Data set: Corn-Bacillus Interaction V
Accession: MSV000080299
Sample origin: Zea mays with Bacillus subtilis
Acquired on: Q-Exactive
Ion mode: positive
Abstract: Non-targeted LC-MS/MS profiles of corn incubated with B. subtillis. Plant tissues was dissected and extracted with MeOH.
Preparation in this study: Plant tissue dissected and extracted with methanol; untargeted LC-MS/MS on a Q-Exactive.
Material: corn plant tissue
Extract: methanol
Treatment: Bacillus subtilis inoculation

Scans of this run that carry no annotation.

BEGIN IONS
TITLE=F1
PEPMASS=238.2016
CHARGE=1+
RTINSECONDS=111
84.9602 68
89.0603 62
95.0862 38
97.1019 27
133.0667 40
179.0717 47
208.0515 27
221.0457 29
221.1179 100
234.9638 33
END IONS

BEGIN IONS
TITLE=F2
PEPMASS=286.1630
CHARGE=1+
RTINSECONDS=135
84.9605 2
222.9023 3
240.9104 15
262.9314 2
286.1622 100
END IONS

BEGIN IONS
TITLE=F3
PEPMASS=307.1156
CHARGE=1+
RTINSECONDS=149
95.0497 5
95.0867 4
124.0884 9
135.0818 4
244.1427 4
251.8469 4
289.1083 5
291.0939 4
291.1626 6
307.1189 100
END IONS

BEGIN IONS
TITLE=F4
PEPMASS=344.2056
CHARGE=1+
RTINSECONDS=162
86.0974 2
89.0605 3
95.0497 2
133.0869 4
175.0785 2
232.9312 5
310.3538 3
324.1143 2
342.1756 3
344.2047 100
END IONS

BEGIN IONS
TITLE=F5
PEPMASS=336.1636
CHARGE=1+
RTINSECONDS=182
93.0706 72
99.0449 84
107.0862 91
113.0603 86
123.1180 88
142.0183 70
231.1425 81
232.9300 100
273.1514 82
301.1841 72
END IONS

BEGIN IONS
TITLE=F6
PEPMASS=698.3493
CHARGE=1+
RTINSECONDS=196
95.0860 5
109.1019 5
126.8437 5
132.1328 5
396.1685 12
440.1511 5
698.3470 100
END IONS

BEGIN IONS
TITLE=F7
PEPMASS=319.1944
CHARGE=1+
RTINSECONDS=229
80.9483 77
81.0708 100
107.0861 74
109.1021 96
147.1184 69
202.1101 69
249.1888 84
257.1078 99
285.1493 67
303.1615 91
END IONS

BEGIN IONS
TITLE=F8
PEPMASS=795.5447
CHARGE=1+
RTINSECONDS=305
81.0704 1
95.0861 1
184.0729 2
795.5441 100
END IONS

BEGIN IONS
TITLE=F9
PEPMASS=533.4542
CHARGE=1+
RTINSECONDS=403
532.4867 1
533.3432 3
533.4539 100
END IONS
